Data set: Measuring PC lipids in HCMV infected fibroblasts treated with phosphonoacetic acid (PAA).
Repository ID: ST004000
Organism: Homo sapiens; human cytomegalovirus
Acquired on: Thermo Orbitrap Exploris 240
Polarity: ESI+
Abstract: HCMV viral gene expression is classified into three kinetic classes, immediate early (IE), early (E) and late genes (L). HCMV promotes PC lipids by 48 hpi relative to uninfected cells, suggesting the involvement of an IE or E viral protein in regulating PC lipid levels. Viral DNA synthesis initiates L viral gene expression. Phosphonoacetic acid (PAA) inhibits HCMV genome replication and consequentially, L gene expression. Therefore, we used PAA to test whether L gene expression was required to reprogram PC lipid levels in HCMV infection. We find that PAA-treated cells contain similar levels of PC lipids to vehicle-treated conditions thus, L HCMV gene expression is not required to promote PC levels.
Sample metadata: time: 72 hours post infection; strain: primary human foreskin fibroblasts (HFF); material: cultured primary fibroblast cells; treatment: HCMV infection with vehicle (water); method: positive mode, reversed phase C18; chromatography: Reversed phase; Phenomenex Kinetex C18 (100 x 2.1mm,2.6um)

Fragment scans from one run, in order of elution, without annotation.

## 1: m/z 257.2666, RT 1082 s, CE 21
strong (>30%): 257.2668
weak (<5%): 195.0125 196.0057 71.9221 140.9278 67.9472

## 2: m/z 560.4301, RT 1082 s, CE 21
strong (>30%): 170.1543 502.3289 330.9600 152.8646 273.9124

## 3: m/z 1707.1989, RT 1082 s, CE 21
strong (>30%): 1299.9862 811.5625 1456.5004 300.6664 273.5584

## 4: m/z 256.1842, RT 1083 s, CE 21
strong (>30%): 256.1840
weak (<5%): 194.0093 125.1073

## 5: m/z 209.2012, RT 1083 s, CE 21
strong (>30%): 209.2010
weak (<5%): 149.0233 167.0339

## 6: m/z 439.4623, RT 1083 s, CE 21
strong (>30%): 176.0629 404.7908 317.1988 130.9525 102.1280 103.8766 103.9597 152.8962 177.2308

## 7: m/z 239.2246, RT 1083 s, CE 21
strong (>30%): 102.1277
medium (5-30%): 89.0600 71.0342 239.2237 228.8611

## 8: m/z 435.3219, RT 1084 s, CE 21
strong (>30%): 435.3257
medium (5-30%): 385.0873 124.0199 366.7223 78.0577

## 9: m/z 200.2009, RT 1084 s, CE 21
strong (>30%): 200.2008 140.1433

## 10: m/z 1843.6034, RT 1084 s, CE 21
strong (>30%): 189.4521 697.2440 684.9850 1746.5554 254.9132 301.0545

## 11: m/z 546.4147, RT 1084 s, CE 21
strong (>30%): 156.1383 431.7881 546.4066 249.9717 173.9934

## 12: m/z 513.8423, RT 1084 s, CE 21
strong (>30%): 471.7961 108.0451 442.8607 233.8979 117.1210 77.0678 138.8471 239.9295 233.0590

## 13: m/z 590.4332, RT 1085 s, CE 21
strong (>30%): 102.1277
medium (5-30%): 590.4292 413.7923 86.0662

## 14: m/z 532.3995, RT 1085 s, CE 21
strong (>30%): 142.1226
medium (5-30%): 204.9139 230.8842 132.0607 85.9884 523.6749 229.2504

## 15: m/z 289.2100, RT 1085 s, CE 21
strong (>30%): 88.1120
medium (5-30%): 118.8477 57.9341 185.1169

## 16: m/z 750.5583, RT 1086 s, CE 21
strong (>30%): 88.1120 750.5582

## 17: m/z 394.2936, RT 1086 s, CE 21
strong (>30%): 209.1176 149.0232 195.1234 85.0983 58.0646 134.8918 145.9971

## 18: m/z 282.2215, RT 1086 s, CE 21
strong (>30%): 282.2217
medium (5-30%): 123.0176
weak (<5%): 86.0546

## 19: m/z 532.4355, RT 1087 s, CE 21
strong (>30%): 142.1228
medium (5-30%): 217.6474 73.6162 103.6189 63.9719 233.3432 86.3163 505.5157 151.2053 62.4941

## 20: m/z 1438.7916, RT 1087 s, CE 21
strong (>30%): 487.7832 643.9418 295.2746 674.3889 387.2123

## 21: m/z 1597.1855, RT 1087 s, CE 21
strong (>30%): 1159.6936 639.9285 191.6369 232.7104 603.8331 519.4141 377.2439 222.6569

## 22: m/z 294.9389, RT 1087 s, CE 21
strong (>30%): 158.9643 221.1170 277.1803
medium (5-30%): 206.9345 253.2192 121.1262 175.9141 143.0475

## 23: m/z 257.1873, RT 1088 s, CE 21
strong (>30%): 257.1875
weak (<5%): 195.0131 194.0100 120.9280 70.0134 134.8460 70.9067

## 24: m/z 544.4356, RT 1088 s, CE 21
strong (>30%): 227.0829 202.9133 231.0656 154.1589 428.4470 481.8040 158.9647 184.8291

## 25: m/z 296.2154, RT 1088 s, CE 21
strong (>30%): 296.2153 207.1855
medium (5-30%): 125.1072

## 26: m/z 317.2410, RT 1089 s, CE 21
strong (>30%): 102.1276
medium (5-30%): 106.0713 175.1866

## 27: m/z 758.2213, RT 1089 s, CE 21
strong (>30%): 758.2208
medium (5-30%): 299.0612 359.0291 281.0513 415.0374 355.0698 429.0882 503.1071 149.0451 221.0842

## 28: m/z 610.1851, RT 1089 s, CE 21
strong (>30%): 355.0706 610.1858
medium (5-30%): 536.0417 173.2036 365.6732 211.8605 113.8833 597.5908 197.0089 503.7792

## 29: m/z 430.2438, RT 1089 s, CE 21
strong (>30%): 158.9642 430.2423
medium (5-30%): 60.0809 129.8868

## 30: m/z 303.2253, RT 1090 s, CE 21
strong (>30%): 102.1277
medium (5-30%): 88.1121 273.7489 120.9562
